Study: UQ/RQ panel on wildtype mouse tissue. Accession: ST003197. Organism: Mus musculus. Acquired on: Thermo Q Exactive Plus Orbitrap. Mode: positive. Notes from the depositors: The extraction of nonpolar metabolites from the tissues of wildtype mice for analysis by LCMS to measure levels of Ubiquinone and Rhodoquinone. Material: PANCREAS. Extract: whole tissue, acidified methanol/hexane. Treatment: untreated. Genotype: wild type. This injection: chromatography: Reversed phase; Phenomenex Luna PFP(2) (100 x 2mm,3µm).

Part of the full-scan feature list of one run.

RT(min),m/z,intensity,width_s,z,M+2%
0.21,815.697,3.4e4,4,-,-
0.21,835.615,1.6e4,1,-,-
0.21,902.567,2.1e4,2,-,-
0.21,891.453,1.6e4,1,-,-
0.22,850.572,2.1e4,2,-,-
0.22,844.611,1.7e4,3,-,-
0.23,765.609,1.7e4,9,-,-
0.23,891.473,1.5e4,2,-,-
0.24,776.563,1.8e4,1,1,-
0.24,718.564,1.7e4,3,-,-
0.25,843.687,1.7e4,3,-,-
0.25,802.643,2.1e4,10,-,-
0.25,875.498,1.6e4,4,-,-
0.25,835.613,1.4e4,4,-,-
0.26,808.599,2.4e4,4,-,-
0.26,902.596,2.2e4,4,-,-
0.26,872.564,1.9e4,3,-,-
0.27,875.493,1.8e4,6,-,-
0.27,844.612,1.6e4,6,-,-
0.27,891.452,1.7e4,2,-,-
0.27,815.684,3.3e4,1,-,-
0.28,902.571,1.7e4,1,-,-
0.28,796.578,1.5e4,8,-,-
0.29,850.570,1.4e4,1,-,-
0.29,732.579,2.0e4,1,-,-
0.29,718.564,1.8e4,4,-,-
0.29,878.541,1.7e4,1,-,-
0.30,834.513,2.1e4,8,1,-
0.30,843.667,1.5e4,2,-,-
0.30,815.685,3.2e4,5,-,-
0.31,826.569,1.4e4,3,-,-
0.32,878.537,1.5e4,2,-,-
0.32,844.624,1.5e4,1,-,-
0.33,776.564,1.9e4,2,-,-
0.34,718.574,1.7e4,1,-,-
0.34,872.564,2.0e4,12,-,-
0.34,776.551,1.7e4,2,-,-
0.35,872.557,1.9e4,2,-,-
0.35,878.559,1.6e4,1,-,-
0.35,844.625,1.6e4,2,-,-
0.36,765.613,1.8e4,7,-,-
0.36,835.609,1.5e4,2,-,-
0.36,732.571,2.1e4,7,-,-
0.36,835.625,1.5e4,1,-,-
0.37,815.674,3.3e4,2,-,-
0.37,861.525,1.9e4,5,-,-
0.37,776.558,1.7e4,1,-,-
0.37,850.557,1.4e4,6,-,-
0.37,875.487,1.7e4,2,-,-
0.38,890.441,2.5e4,3,-,-
0.39,875.501,1.5e4,1,-,-
0.39,802.640,1.8e4,3,-,-
0.40,732.583,2.2e4,2,-,-
0.40,802.632,1.7e4,1,-,-
0.40,873.569,1.4e4,7,-,-
0.40,842.573,2.3e4,25,-,-
0.41,772.634,1.9e4,1,-,-
0.41,890.466,2.2e4,7,-,-
0.41,768.570,1.8e4,1,-,-
0.41,880.494,2.4e4,10,-,-
0.42,772.622,1.7e4,1,-,-
0.43,776.564,1.7e4,2,-,-
0.43,716.433,3.3e4,4,-,-
0.44,716.935,2.8e4,4,2,-
0.44,738.447,2.6e4,3,2,-
0.44,651.408,1.8e4,3,-,-
0.44,694.423,4.1e4,4,2,-
0.44,760.961,1.9e4,4,-,-
0.45,776.575,2.4e4,1,-,-
0.45,861.522,1.9e4,5,-,-
0.45,903.572,1.8e4,5,-,-
0.45,902.592,2.4e4,8,-,-
0.45,872.574,1.5e4,1,-,-
0.45,695.425,1.4e4,3,-,-
0.46,673.412,1.5e4,4,-,-
0.46,892.655,1.5e4,5,-,-
0.46,876.560,3.6e4,15,-,-
0.46,767.555,2.0e4,5,-,-
0.47,773.623,2.1e4,4,-,-
0.47,745.588,1.8e4,4,-,-
0.47,820.588,1.8e4,9,-,-
0.47,770.593,1.8e4,4,-,-
0.47,777.567,1.8e4,3,-,-
0.47,850.554,2.0e4,3,-,-
0.47,742.542,1.8e4,3,-,-
0.47,890.607,1.5e4,3,-,-
0.47,788.859,2.1e4,1,-,-
0.47,890.622,1.8e4,4,-,-
0.47,802.640,4.3e4,4,1,-
0.47,744.587,4.0e4,4,-,-
0.47,843.683,4.0e4,3,-,-
0.47,718.570,3.7e4,3,1,-
0.47,732.581,3.5e4,5,-,-
0.47,765.619,3.4e4,6,-,-
0.47,844.607,3.1e4,1,1,-
0.47,826.574,2.9e4,2,-,-
0.47,788.921,2.8e4,5,-,-
0.47,832.588,2.5e4,3,-,-
0.47,702.544,2.2e4,3,1,49
0.47,672.524,1.7e4,3,-,-
